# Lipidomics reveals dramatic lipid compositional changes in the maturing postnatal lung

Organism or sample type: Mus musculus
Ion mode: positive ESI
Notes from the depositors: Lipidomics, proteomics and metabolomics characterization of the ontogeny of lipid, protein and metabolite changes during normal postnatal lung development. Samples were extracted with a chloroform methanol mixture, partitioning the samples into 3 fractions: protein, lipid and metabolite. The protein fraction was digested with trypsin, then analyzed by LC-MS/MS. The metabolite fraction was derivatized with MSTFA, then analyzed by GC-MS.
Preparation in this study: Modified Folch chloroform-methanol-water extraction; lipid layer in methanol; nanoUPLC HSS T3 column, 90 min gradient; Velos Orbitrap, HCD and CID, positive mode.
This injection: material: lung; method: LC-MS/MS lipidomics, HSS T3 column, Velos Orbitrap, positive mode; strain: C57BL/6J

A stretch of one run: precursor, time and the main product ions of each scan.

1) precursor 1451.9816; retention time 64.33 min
mz[718.4529]=43
mz[732.4298]=53
mz[734.5779]=97
mz[820.8557]=30
mz[850.1648]=20
mz[852.5353]=20
mz[875.4968]=36
mz[876.5535]=100
mz[905.2076]=16
mz[937.7050]=16
mz[1045.5404]=52
mz[1417.1747]=35
mz[1434.0823]=59

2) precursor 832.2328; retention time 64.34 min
mz[149.0439]=30
mz[167.0545]=11
mz[184.0721]=31
mz[221.0828]=36
mz[225.0413]=21
mz[239.0933]=24
mz[281.0495]=26
mz[285.0081]=27
mz[299.0599]=52
mz[341.0158]=12
mz[344.9742]=11
mz[355.0677]=100
mz[359.0261]=31
mz[415.0345]=23

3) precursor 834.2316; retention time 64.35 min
mz[149.0438]=54
mz[184.0719]=29
mz[221.0828]=50
mz[225.0410]=29
mz[239.0930]=35
mz[281.0492]=34
mz[285.0075]=40
mz[299.0595]=63
mz[300.0594]=24
mz[301.0569]=28
mz[355.0674]=100
mz[356.0677]=50
mz[357.0653]=72
mz[359.0258]=37

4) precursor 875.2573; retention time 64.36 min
mz[184.1375]=5
mz[601.4680]=5
mz[733.6500]=95
mz[734.7083]=61
mz[736.3329]=3
mz[751.7476]=7
mz[815.6907]=12
mz[816.7048]=11
mz[831.5741]=100
mz[832.6777]=62
mz[856.7328]=3
mz[857.6973]=3

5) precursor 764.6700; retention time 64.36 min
mz[100.1116]=68
mz[124.9991]=7
mz[184.0720]=100
mz[185.0758]=22
mz[186.0765]=10

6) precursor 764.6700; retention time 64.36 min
mz[183.9855]=100
mz[185.1053]=24
mz[186.0553]=8
mz[305.3011]=4
mz[364.3934]=7
mz[383.2838]=5
mz[508.4300]=8
mz[578.6226]=7
mz[623.4835]=79
mz[640.6104]=98
mz[641.6412]=10
mz[665.6324]=5
mz[676.6606]=8
mz[746.6034]=11

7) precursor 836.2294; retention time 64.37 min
mz[266.9520]=10
mz[280.9673]=18
mz[281.9865]=11
mz[282.9926]=24
mz[355.0436]=49
mz[356.0249]=51
mz[357.0341]=100
mz[358.0337]=42
mz[358.9914]=33
mz[431.1135]=13
mz[505.0354]=15
mz[507.1672]=13
mz[776.5750]=40
mz[777.6167]=25

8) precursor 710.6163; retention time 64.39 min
mz[409.3093]=16
mz[410.3078]=40
mz[411.3359]=41
mz[412.3303]=9
mz[413.3719]=6
mz[437.3090]=27
mz[438.3312]=61
mz[439.3216]=58
mz[464.4283]=5
mz[549.4517]=8
mz[575.4915]=7
mz[576.5069]=32
mz[577.4817]=100
mz[693.5731]=42

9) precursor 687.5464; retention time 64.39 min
mz[383.2906]=4
mz[405.2879]=27
mz[409.2944]=8
mz[431.2903]=57
mz[432.2679]=4
mz[571.5300]=3
mz[577.5411]=22
mz[578.5072]=3
mz[599.5024]=85
mz[600.4755]=10
mz[687.5554]=100

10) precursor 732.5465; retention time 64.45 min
mz[183.9927]=100
mz[364.2331]=5
mz[411.2794]=19
mz[459.2682]=3
mz[591.5800]=4
mz[599.4554]=3
mz[715.5477]=11

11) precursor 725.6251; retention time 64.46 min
mz[361.3717]=20
mz[362.2568]=20
mz[364.2356]=62
mz[365.3032]=62
mz[409.3370]=14
mz[438.4509]=17
mz[439.5023]=14
mz[577.5077]=12
mz[592.4539]=25
mz[601.5228]=22
mz[661.8237]=100
mz[666.5724]=21
mz[707.5992]=75
mz[708.6669]=25

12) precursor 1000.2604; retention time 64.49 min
mz[184.0719]=29
mz[185.0765]=3
mz[223.0622]=5
mz[237.0777]=100
mz[238.0780]=38
mz[239.0743]=37
mz[240.0761]=7
mz[311.0958]=5

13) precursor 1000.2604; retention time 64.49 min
mz[237.0923]=100
mz[238.0535]=47
mz[239.1187]=56
mz[239.9691]=11
mz[311.1392]=12
mz[312.0842]=9
mz[313.1194]=9
mz[355.1920]=8
mz[430.1885]=6
mz[431.0442]=8
mz[447.1018]=7
mz[461.1985]=7
mz[816.8176]=63
mz[817.7429]=12

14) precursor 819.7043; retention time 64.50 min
mz[124.9991]=4
mz[184.0721]=100
mz[185.0756]=38
mz[186.0763]=35
mz[187.0797]=9

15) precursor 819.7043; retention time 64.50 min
mz[184.0128]=100
mz[185.0068]=40
mz[186.0677]=42
mz[187.0673]=7
mz[188.0651]=3
mz[790.1017]=5
mz[801.8650]=37

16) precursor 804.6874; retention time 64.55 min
mz[184.0314]=100
mz[185.0170]=12
mz[420.4247]=6
mz[661.6934]=4
mz[662.6907]=6
mz[663.6603]=63
mz[745.3881]=3
mz[786.7192]=11

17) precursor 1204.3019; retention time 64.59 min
mz[281.0245]=11
mz[327.3587]=9
mz[341.0384]=29
mz[355.1271]=75
mz[371.0991]=73
mz[415.0893]=13
mz[429.0887]=67
mz[445.1374]=100
mz[503.1270]=18
mz[550.2871]=12
mz[593.2703]=9
mz[682.4575]=10
mz[795.2496]=16
mz[1186.3048]=10

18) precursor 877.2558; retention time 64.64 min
mz[183.9758]=34
mz[547.5259]=5
mz[577.3297]=6
mz[621.6085]=5
mz[735.6503]=42
mz[736.5978]=100
mz[737.2883]=5
mz[817.5718]=5
mz[818.6776]=6
mz[833.6849]=11
mz[834.6733]=6
mz[858.5522]=4
mz[859.7292]=11
mz[860.7883]=6

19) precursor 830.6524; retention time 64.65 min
mz[184.0197]=47
mz[647.7080]=3
mz[687.7330]=7
mz[688.6841]=12
mz[689.6519]=100
mz[771.6885]=7
mz[812.7939]=5

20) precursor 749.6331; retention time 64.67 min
mz[184.0193]=100
mz[185.0775]=20
mz[186.0264]=7
mz[364.2888]=26
mz[365.2942]=6
mz[372.3233]=4
mz[520.5036]=4
mz[577.7847]=4
mz[597.6359]=9
mz[608.4862]=12
mz[661.7324]=4
mz[689.6060]=8
mz[731.6605]=26
mz[749.6432]=62

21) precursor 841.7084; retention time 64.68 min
mz[184.0052]=100
mz[585.4480]=5
mz[656.5431]=6
mz[700.6987]=3
mz[781.8801]=3
mz[782.7504]=8
mz[823.6797]=45

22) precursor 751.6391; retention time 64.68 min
mz[184.0844]=40
mz[293.2162]=29
mz[311.2586]=33
mz[364.3556]=59
mz[365.3007]=59
mz[387.3167]=58
mz[388.3469]=50
mz[391.3702]=27
mz[423.4174]=48
mz[610.6708]=27
mz[618.5299]=35
mz[627.6603]=94
mz[733.6711]=100
mz[734.5978]=48

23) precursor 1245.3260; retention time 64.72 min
mz[484.2671]=8
mz[594.2850]=9
mz[620.5773]=13
mz[695.5132]=21
mz[754.7429]=14
mz[827.4507]=9
mz[837.0492]=100
mz[838.1923]=14
mz[922.7050]=7
mz[1013.3140]=13
mz[1054.9983]=8
mz[1063.2511]=13
mz[1086.0798]=10
mz[1216.1052]=13

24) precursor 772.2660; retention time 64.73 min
mz[149.0438]=32
mz[167.0543]=13
mz[184.0720]=100
mz[221.0827]=53
mz[225.0412]=52
mz[227.0206]=3
mz[239.0932]=41
mz[281.0494]=14
mz[285.0081]=3
mz[295.1009]=12
mz[299.0596]=31
mz[355.0674]=7
mz[369.1198]=4

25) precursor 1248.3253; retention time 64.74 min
mz[537.1155]=21
mz[613.6426]=8
mz[653.6920]=8
mz[686.9008]=12
mz[827.9429]=71
mz[834.7723]=24
mz[840.8627]=100
mz[841.4844]=21
mz[970.7408]=15
mz[991.7329]=15
mz[1161.0881]=29
mz[1187.0535]=9
mz[1229.9763]=12
mz[1231.1686]=16

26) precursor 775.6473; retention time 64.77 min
mz[183.9818]=100
mz[184.9711]=6
mz[297.1119]=3
mz[385.3009]=13
mz[390.1519]=5
mz[392.2427]=33
mz[635.6285]=20
mz[652.6578]=21
mz[653.5723]=5
mz[758.5195]=14
mz[759.3280]=7

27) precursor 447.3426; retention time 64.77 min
mz[85.0928]=16
mz[99.1341]=17
mz[141.0669]=70
mz[149.0503]=5
mz[288.0084]=4
mz[289.0937]=100
mz[307.1309]=31
mz[429.4081]=3
mz[430.9604]=7

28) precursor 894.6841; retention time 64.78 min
mz[184.0241]=100
mz[185.0703]=4
mz[262.1404]=5
mz[319.2732]=5
mz[600.5275]=3
mz[613.4890]=15
mz[614.4537]=11
mz[621.5508]=4
mz[637.5595]=7
mz[638.4589]=4
mz[639.3854]=6
mz[709.6222]=30
mz[753.8022]=6
mz[876.8804]=10

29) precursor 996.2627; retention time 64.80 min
mz[184.0719]=11
mz[221.0882]=3
mz[223.0615]=5
mz[237.0778]=100
mz[238.0781]=23
mz[239.0745]=18
mz[311.0939]=5
mz[356.0713]=4
mz[441.3374]=3
mz[478.8177]=3
mz[690.8024]=3
mz[744.1708]=3
mz[757.0103]=3

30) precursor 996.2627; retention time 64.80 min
mz[237.1003]=100
mz[237.9514]=29
mz[239.0235]=17
mz[266.8897]=7
mz[311.1604]=17
mz[312.1832]=8
mz[355.0470]=9
mz[357.0211]=10
mz[429.1042]=8
mz[447.0845]=7
mz[461.1488]=5
mz[503.1447]=5
mz[815.7019]=39
mz[965.4247]=6

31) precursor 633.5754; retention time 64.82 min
mz[264.2174]=74
mz[265.2117]=42
mz[282.2362]=9
mz[293.2347]=8
mz[321.2321]=5
mz[349.2444]=4
mz[368.4043]=5
mz[369.3371]=8
mz[602.6785]=6
mz[603.6263]=14
mz[614.6314]=63
mz[615.6354]=100

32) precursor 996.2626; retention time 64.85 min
mz[237.0627]=100
mz[266.9761]=5
mz[281.0399]=6
mz[311.0980]=14
mz[341.0621]=9
mz[355.1379]=13
mz[371.0730]=9
mz[385.1760]=6
mz[429.0709]=18
mz[445.1556]=11
mz[459.2264]=8
mz[503.1006]=15
mz[533.2306]=4
mz[607.2073]=6

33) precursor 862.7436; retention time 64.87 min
mz[474.3606]=9
mz[547.5465]=4
mz[549.5012]=32
mz[563.4766]=26
mz[565.5051]=15
mz[575.5283]=52
mz[589.5016]=100
mz[590.4543]=5
mz[591.5094]=52
mz[603.5645]=7
mz[617.5105]=13
mz[803.6774]=6
mz[844.7131]=6
mz[845.6683]=10

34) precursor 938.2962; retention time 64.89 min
mz[223.0618]=7
mz[237.0775]=100
mz[238.0782]=22
mz[239.0742]=18
mz[311.0963]=5

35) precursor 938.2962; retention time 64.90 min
mz[207.1411]=9
mz[237.0237]=100
mz[238.0079]=33
mz[239.0636]=24
mz[281.0738]=6
mz[311.0787]=12
mz[312.0379]=6
mz[355.1190]=7
mz[371.0765]=8
mz[373.0855]=7
mz[535.2285]=7
mz[609.2109]=8
mz[639.5331]=6
mz[877.6360]=7

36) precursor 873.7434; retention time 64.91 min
mz[184.0448]=10
mz[599.5466]=24
mz[600.5197]=9
mz[687.8447]=10
mz[688.6024]=86
mz[732.5958]=8
mz[733.6284]=100
mz[751.6677]=11
mz[814.4430]=32
mz[815.6111]=23
mz[831.5913]=74
mz[841.3920]=11
mz[855.6898]=52
mz[856.6860]=24

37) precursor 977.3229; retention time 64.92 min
mz[518.9695]=13
mz[615.4004]=16
mz[618.5645]=22
mz[643.8405]=18
mz[647.7141]=13
mz[650.9498]=19
mz[687.5164]=12
mz[837.6306]=23
mz[858.6628]=12
mz[918.7510]=32
mz[919.7494]=29
mz[932.4862]=13
mz[959.8064]=37
mz[960.8254]=100

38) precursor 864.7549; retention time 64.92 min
mz[124.9991]=5
mz[146.9808]=23
mz[184.0721]=100
mz[185.0757]=3
mz[659.5887]=4
mz[681.6374]=6

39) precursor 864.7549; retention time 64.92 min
mz[549.4985]=8
mz[550.5095]=13
mz[551.4967]=14
mz[565.5647]=10
mz[590.5194]=15
mz[591.4886]=25
mz[592.6196]=9
mz[593.5383]=19
mz[619.5712]=6
mz[681.6018]=17
mz[723.6619]=11
mz[805.5693]=100
mz[806.5316]=7
mz[864.7424]=18

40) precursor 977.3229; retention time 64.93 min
mz[421.2034]=29
mz[616.5099]=36
mz[638.5940]=60
mz[639.7225]=47
mz[690.6790]=26
mz[724.6794]=36
mz[849.8751]=34
mz[880.9998]=30
mz[917.7755]=35
mz[918.7727]=50
mz[940.8643]=26
mz[959.0835]=100
mz[959.8514]=98
mz[960.7689]=34

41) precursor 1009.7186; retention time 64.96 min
mz[307.1484]=14
mz[448.4660]=16
mz[624.4906]=18
mz[625.4823]=19
mz[709.6066]=15
mz[724.3781]=14
mz[826.6360]=15
mz[837.7959]=15
mz[920.9016]=16
mz[921.6752]=14
mz[935.8457]=20
mz[977.9003]=33
mz[991.1827]=21
mz[992.0477]=100

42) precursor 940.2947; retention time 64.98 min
mz[223.0623]=6
mz[237.0776]=100
mz[238.0783]=39
mz[239.0743]=42
mz[240.0754]=9
mz[311.0975]=4

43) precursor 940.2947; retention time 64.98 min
mz[237.0417]=100
mz[238.0064]=46
mz[239.0091]=52
mz[240.1080]=9
mz[311.0467]=8
mz[357.0120]=10
mz[387.0757]=10
mz[641.4744]=14
mz[879.8546]=16
mz[880.8496]=11
mz[881.8390]=19
mz[908.3818]=11
mz[921.8190]=14
mz[922.7653]=15

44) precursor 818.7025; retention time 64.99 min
mz[124.9992]=4
mz[184.0721]=100
mz[185.0757]=30
mz[186.0763]=20

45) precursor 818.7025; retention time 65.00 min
mz[184.0144]=100
mz[185.0176]=35
mz[186.0236]=19
mz[677.7140]=7
mz[800.6825]=34

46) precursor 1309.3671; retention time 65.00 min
mz[281.1219]=5
mz[342.1201]=11
mz[343.0131]=14
mz[356.1673]=22
mz[429.1440]=20
mz[430.2673]=10
mz[445.2675]=12
mz[815.7015]=24
mz[1259.2859]=5
mz[1260.4464]=30
mz[1261.3279]=100
mz[1275.3812]=47
mz[1292.0890]=19

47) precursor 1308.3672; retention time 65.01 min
mz[281.0315]=5
mz[341.0117]=19
mz[355.0491]=24
mz[369.1803]=13
mz[429.0917]=17
mz[682.3619]=8
mz[949.8385]=18
mz[1051.9683]=9
mz[1242.8503]=14
mz[1258.3363]=93
mz[1259.3278]=100

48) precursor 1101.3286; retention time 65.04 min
mz[163.0591]=5
mz[223.0616]=8
mz[237.0776]=100
mz[238.0782]=19
mz[239.0745]=12
mz[311.0965]=6

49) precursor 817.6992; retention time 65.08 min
mz[183.9833]=100
mz[184.9833]=27
mz[185.9582]=9
mz[676.7025]=6
mz[798.8171]=5
mz[799.7122]=28

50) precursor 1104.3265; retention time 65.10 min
mz[214.9583]=4
mz[221.8953]=4
mz[223.0608]=9
mz[225.0538]=4
mz[237.0776]=100
mz[238.0775]=36
mz[239.0742]=37
mz[240.0741]=4
mz[271.8033]=3
mz[457.3557]=3
mz[560.1111]=4
mz[615.4492]=3
mz[672.6119]=27
mz[1099.0801]=3

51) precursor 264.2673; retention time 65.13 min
mz[121.1421]=6
mz[125.1148]=7
mz[126.1699]=5
mz[135.0610]=7
mz[149.0693]=7
mz[162.1280]=8
mz[166.0596]=5
mz[178.1942]=29
mz[204.1690]=100
mz[221.1351]=6
mz[236.2761]=11
mz[246.2302]=18
mz[247.1399]=10
mz[248.2288]=10

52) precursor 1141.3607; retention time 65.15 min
mz[516.4092]=25
mz[673.5416]=30
mz[815.9225]=28
mz[860.1254]=31
mz[925.9071]=23
mz[1000.0781]=30
mz[1007.8042]=38
mz[1070.2489]=22
mz[1081.7935]=21
mz[1082.8088]=66
mz[1108.9180]=23
mz[1110.7430]=22
mz[1123.1407]=100
mz[1124.2128]=65

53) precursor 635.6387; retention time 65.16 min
mz[252.2669]=7
mz[253.2705]=10
mz[254.2735]=6
mz[264.2668]=53
mz[265.2703]=100
mz[266.2736]=65
mz[267.2765]=13
mz[268.2979]=5
mz[269.3012]=4
mz[282.2774]=11
mz[283.2806]=23
mz[284.2841]=16
mz[617.6346]=9
mz[635.6464]=8

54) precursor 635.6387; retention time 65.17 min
mz[264.2576]=26
mz[265.2585]=47
mz[266.2500]=31
mz[267.2630]=7
mz[282.2443]=4
mz[283.2420]=7
mz[284.2449]=5
mz[369.3659]=3
mz[604.6444]=4
mz[605.6407]=12
mz[615.7005]=6
mz[616.7076]=36
mz[617.6501]=100
mz[618.4778]=4

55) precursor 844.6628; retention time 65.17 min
mz[184.0247]=100
mz[185.0662]=23
mz[186.0862]=8
mz[194.9399]=25
mz[587.6240]=9
mz[588.4995]=19
mz[589.4960]=8
mz[590.5141]=6
mz[650.6746]=7
mz[659.6674]=45
mz[703.6809]=17
mz[785.5902]=16
mz[786.6852]=7
mz[826.7521]=25

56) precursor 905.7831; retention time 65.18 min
mz[184.0508]=15
mz[575.5087]=6
mz[623.6995]=5
mz[631.5375]=5
mz[649.5602]=8
mz[736.6405]=14
mz[763.6940]=10
mz[764.7555]=100
mz[829.1322]=7
mz[847.7648]=7
mz[870.7595]=9
mz[871.7377]=36
mz[887.5251]=18
mz[888.7493]=21

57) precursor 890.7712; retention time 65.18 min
mz[95.0849]=4
mz[124.9993]=4
mz[146.9807]=11
mz[184.0720]=100
mz[685.6198]=4
mz[707.5897]=8
mz[749.6375]=5

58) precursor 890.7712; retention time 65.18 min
mz[575.5049]=24
mz[576.4861]=30
mz[577.4937]=41
mz[591.5079]=31
mz[593.4323]=17
mz[617.4996]=18
mz[618.5469]=20
mz[619.4870]=36
mz[749.6848]=100
mz[831.5546]=73
mz[832.6588]=20
mz[855.7632]=15
mz[872.7339]=16
mz[873.7369]=18

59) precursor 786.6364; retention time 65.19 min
mz[183.9795]=18
mz[364.2192]=22
mz[367.4097]=3
mz[390.2803]=4
mz[392.2552]=100
mz[395.3205]=35
mz[420.2683]=18
mz[423.3418]=9
mz[489.4028]=4
mz[599.5464]=3
mz[645.5995]=6
mz[768.6379]=21
mz[769.6449]=14

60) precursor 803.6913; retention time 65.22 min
mz[183.9978]=100
mz[184.9648]=13
mz[185.9719]=3
mz[547.4558]=7
mz[662.6024]=24
mz[785.6908]=14

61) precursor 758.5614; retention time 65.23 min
mz[184.0148]=100
mz[281.0475]=7
mz[364.2496]=16
mz[367.4078]=5
mz[390.3131]=5
mz[392.2879]=21
mz[395.3096]=4
mz[411.3226]=5
mz[420.3150]=7
mz[429.1531]=4
mz[503.2188]=6
mz[617.6245]=7
mz[699.5699]=5
mz[740.6407]=9

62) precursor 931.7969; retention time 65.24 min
mz[305.3429]=10
mz[577.5414]=11
mz[609.4410]=12
mz[617.5430]=12
mz[633.5081]=10
mz[635.6012]=10
mz[657.5850]=12
mz[675.5981]=28
mz[871.6617]=23
mz[872.6086]=10
mz[897.8824]=10
mz[899.7904]=47
mz[913.8209]=100
mz[914.7975]=20

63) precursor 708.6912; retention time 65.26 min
mz[184.1123]=8
mz[263.2348]=10
mz[407.2869]=41
mz[409.3219]=100
mz[411.3978]=59
mz[435.3199]=44
mz[523.5479]=6
mz[575.4773]=37
mz[577.5934]=17
mz[603.5619]=87
mz[632.6763]=11
mz[650.6799]=19
mz[663.4070]=8
mz[691.5511]=26

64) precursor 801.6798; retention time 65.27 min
mz[184.0228]=100
mz[184.9521]=13
mz[661.6248]=28
mz[784.7130]=17

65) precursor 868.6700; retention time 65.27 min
mz[183.9727]=100
mz[587.4446]=3
mz[589.5347]=4
mz[597.5090]=6
mz[611.4939]=3
mz[612.5790]=4
mz[613.5383]=10
mz[683.5309]=17
mz[727.6477]=28
mz[809.7133]=4
mz[850.7197]=5

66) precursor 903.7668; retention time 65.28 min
mz[575.4830]=36
mz[576.5970]=61
mz[603.6245]=20
mz[604.5995]=17
mz[605.7545]=20
mz[606.5656]=21
mz[629.5804]=18
mz[630.5383]=56
mz[647.5334]=23
mz[762.6780]=16
mz[844.6161]=35
mz[871.6858]=100
mz[885.8374]=38
mz[886.8564]=44

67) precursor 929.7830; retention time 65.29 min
mz[577.6195]=7
mz[599.5740]=6
mz[600.5730]=12
mz[630.4357]=11
mz[631.4828]=9
mz[632.5316]=13
mz[735.6409]=18
mz[870.5895]=14
mz[894.7814]=9
mz[897.8114]=100
mz[910.9780]=6
mz[911.8390]=28
mz[912.8052]=22
mz[929.7863]=22

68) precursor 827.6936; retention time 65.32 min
mz[183.9902]=100
mz[185.0119]=4
mz[551.5001]=4
mz[571.4788]=19
mz[632.6602]=6
mz[633.6573]=3
mz[686.6425]=9
mz[768.5442]=12
mz[797.8202]=25
mz[798.6520]=10
mz[809.7329]=30
mz[810.6862]=6

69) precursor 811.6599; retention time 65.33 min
mz[183.9876]=100
mz[465.3545]=15
mz[466.3477]=18
mz[499.4377]=12
mz[524.4565]=9
mz[537.4138]=20
mz[538.4318]=39
mz[565.4547]=12
mz[566.4583]=26
mz[670.6813]=10
mz[751.5237]=12
mz[752.5397]=35
mz[793.5961]=30
mz[794.5913]=19

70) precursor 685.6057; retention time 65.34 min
mz[349.3193]=26
mz[411.3218]=31
mz[412.3449]=45
mz[439.4018]=53
mz[440.3736]=100
mz[467.4106]=27
mz[468.4020]=65
mz[495.5421]=28
mz[496.4299]=72
mz[552.5755]=30
mz[611.5843]=29
mz[629.6396]=35
mz[667.6252]=63
mz[685.6017]=43

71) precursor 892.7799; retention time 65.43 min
mz[184.0007]=18
mz[429.0760]=9
mz[430.1541]=4
mz[573.5405]=8
mz[575.5339]=6
mz[611.6009]=6
mz[613.5591]=5
mz[637.5461]=4
mz[707.7137]=9
mz[751.6838]=100
mz[829.7903]=6
mz[833.5502]=11
mz[857.7582]=5
mz[875.7719]=6

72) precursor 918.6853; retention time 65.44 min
mz[573.4751]=30
mz[575.4868]=33
mz[599.4814]=26
mz[601.5490]=48
mz[620.4893]=16
mz[637.5645]=30
mz[639.5568]=22
mz[733.6639]=54
mz[735.4817]=16
mz[855.8007]=100
mz[858.5818]=21
mz[859.5934]=33
mz[883.7180]=24
mz[900.7798]=29

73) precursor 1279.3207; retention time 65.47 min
mz[324.9939]=27
mz[341.1104]=47
mz[342.0154]=26
mz[355.1178]=54
mz[356.0151]=55
mz[371.1266]=23
mz[429.0486]=65
mz[430.1296]=58
mz[445.1596]=100
mz[446.0326]=25
mz[593.5217]=19
mz[670.1765]=30
mz[1219.2262]=28
mz[1261.3328]=38

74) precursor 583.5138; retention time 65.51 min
mz[189.2022]=7
mz[225.0856]=6
mz[267.2195]=47
mz[269.2249]=20
mz[285.2459]=47
mz[327.2968]=100
mz[353.1049]=9
mz[367.4144]=10
mz[369.9302]=7
mz[509.3587]=13
mz[523.2667]=15
mz[565.5037]=31
mz[566.5620]=11
mz[575.4466]=10

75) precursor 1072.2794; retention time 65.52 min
mz[237.0322]=100
mz[238.1295]=27
mz[239.0270]=23
mz[280.9833]=8
mz[311.0579]=16
mz[313.1002]=5
mz[341.0143]=8
mz[355.0750]=14
mz[371.0557]=11
mz[372.1167]=6
mz[385.1541]=8
mz[429.0612]=7
mz[431.1583]=5
mz[461.1822]=6

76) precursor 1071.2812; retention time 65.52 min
mz[236.9940]=100
mz[237.9932]=35
mz[281.0365]=10
mz[311.0299]=19
mz[312.0024]=13
mz[340.9742]=9
mz[355.1177]=15
mz[356.0175]=12
mz[371.0444]=12
mz[385.0998]=9
mz[429.0969]=12
mz[430.1089]=11
mz[445.1482]=8
mz[459.1934]=9

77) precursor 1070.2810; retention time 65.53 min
mz[237.0087]=100
mz[281.0082]=10
mz[311.0552]=21
mz[341.0076]=8
mz[355.0595]=20
mz[371.0740]=15
mz[385.0858]=10
mz[429.0885]=16
mz[445.1019]=8
mz[459.1592]=9
mz[503.1720]=6
mz[519.1434]=6
mz[533.1300]=9
mz[607.1315]=8

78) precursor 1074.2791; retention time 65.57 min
mz[237.0194]=100
mz[238.0602]=48
mz[238.9436]=46
mz[240.0403]=13
mz[269.0021]=13
mz[311.1507]=25
mz[313.1070]=12
mz[354.9954]=21
mz[357.0847]=27
mz[371.3020]=13
mz[430.1519]=11
mz[431.1543]=17
mz[447.2150]=14
mz[535.2787]=14

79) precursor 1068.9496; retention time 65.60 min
mz[450.2027]=24
mz[461.3937]=28
mz[713.5757]=35
mz[812.7725]=28
mz[820.6310]=28
mz[845.7573]=25
mz[927.7230]=35
mz[982.8213]=23
mz[992.9639]=24
mz[1005.0281]=38
mz[1008.8507]=25
mz[1010.0717]=48
mz[1036.3009]=26
mz[1050.9668]=100

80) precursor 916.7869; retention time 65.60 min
mz[599.5879]=14
mz[600.5302]=13
mz[601.5618]=49
mz[602.5245]=9
mz[603.5743]=11
mz[617.5492]=22
mz[618.5659]=22
mz[619.4890]=35
mz[731.6748]=9
mz[857.5209]=43
mz[858.5936]=11
mz[881.7012]=100
mz[898.7719]=18
mz[899.7390]=46

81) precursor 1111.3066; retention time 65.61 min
mz[507.5094]=23
mz[551.3486]=23
mz[556.3441]=25
mz[558.4311]=32
mz[615.5657]=36
mz[786.5337]=26
mz[796.6115]=55
mz[797.7916]=42
mz[971.7700]=22
mz[1051.9955]=56
mz[1052.7521]=100
mz[1053.7959]=72
mz[1094.2526]=52
mz[1095.0710]=50

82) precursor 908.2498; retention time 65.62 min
mz[149.0440]=66
mz[184.0721]=45
mz[221.0829]=73
mz[225.0414]=60
mz[239.0934]=51
mz[285.0080]=41
mz[299.0598]=68
mz[341.0159]=36
mz[355.0678]=96
mz[356.0687]=46
mz[357.0658]=46
mz[359.0261]=100
mz[360.0267]=44
mz[361.0241]=55

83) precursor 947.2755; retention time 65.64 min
mz[288.2418]=22
mz[386.3686]=22
mz[427.7936]=15
mz[432.3880]=100
mz[433.3303]=19
mz[450.2748]=12
mz[617.6918]=15
mz[649.7307]=13
mz[689.6589]=12
mz[690.6165]=15
mz[691.5631]=14
mz[781.8622]=14
mz[829.9110]=19
mz[929.8500]=22

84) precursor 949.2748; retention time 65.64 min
mz[359.2585]=54
mz[387.3096]=50
mz[534.4351]=40
mz[562.6984]=28
mz[616.7554]=28
mz[631.4324]=32
mz[671.7662]=24
mz[849.7366]=31
mz[853.0677]=20
mz[876.6149]=38
mz[914.0485]=38
mz[917.8044]=100
mz[931.8639]=59
mz[932.8304]=41

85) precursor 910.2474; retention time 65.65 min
mz[149.0437]=76
mz[221.0825]=71
mz[225.0410]=64
mz[239.0928]=49
mz[285.0074]=45
mz[299.0593]=60
mz[300.0598]=46
mz[301.0566]=48
mz[355.0672]=70
mz[356.0679]=57
mz[357.0654]=100
mz[359.0266]=71
mz[360.0260]=55
mz[361.0237]=94

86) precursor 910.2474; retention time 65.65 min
mz[282.9666]=13
mz[340.9538]=18
mz[342.0215]=14
mz[342.9701]=29
mz[355.0375]=35
mz[355.9983]=27
mz[356.9979]=52
mz[358.0030]=19
mz[358.9965]=15
mz[429.0475]=45
mz[430.0491]=54
mz[431.0393]=100
mz[432.0211]=53
mz[433.0074]=40

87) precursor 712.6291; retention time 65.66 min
mz[412.3650]=18
mz[413.3396]=15
mz[437.3680]=21
mz[438.3631]=63
mz[439.3624]=71
mz[440.3470]=31
mz[441.3692]=28
mz[466.3888]=20
mz[467.3972]=24
mz[523.4596]=17
mz[550.5257]=48
mz[551.4814]=100
mz[579.5159]=31
mz[695.6102]=23

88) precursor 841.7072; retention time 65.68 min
mz[183.9862]=100
mz[656.5738]=7
mz[781.7075]=3
mz[782.6246]=10
mz[823.7236]=34

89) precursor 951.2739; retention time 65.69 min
mz[238.0295]=65
mz[269.0175]=75
mz[310.1459]=62
mz[341.1186]=56
mz[355.1684]=57
mz[371.2347]=100
mz[372.0970]=73
mz[603.6685]=77
mz[607.4462]=72
mz[661.7987]=92
mz[664.7605]=93
mz[766.7046]=56
mz[891.1029]=95
mz[932.7363]=67

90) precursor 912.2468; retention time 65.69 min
mz[342.9907]=31
mz[344.0256]=19
mz[344.9868]=17
mz[355.0143]=17
mz[356.1439]=26
mz[357.0490]=45
mz[358.1647]=31
mz[359.0693]=40
mz[430.1028]=33
mz[431.0425]=100
mz[432.0462]=70
mz[433.0728]=85
mz[434.0646]=24
mz[895.3927]=20

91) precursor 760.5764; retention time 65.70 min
mz[184.0008]=100
mz[185.0097]=4
mz[364.2175]=21
mz[369.2863]=11
mz[392.2545]=39
mz[397.3098]=8
mz[439.3482]=17
mz[448.3825]=6
mz[463.3589]=4
mz[487.3638]=12
mz[575.4882]=27
mz[619.6638]=7
mz[742.6135]=11
mz[743.6163]=24
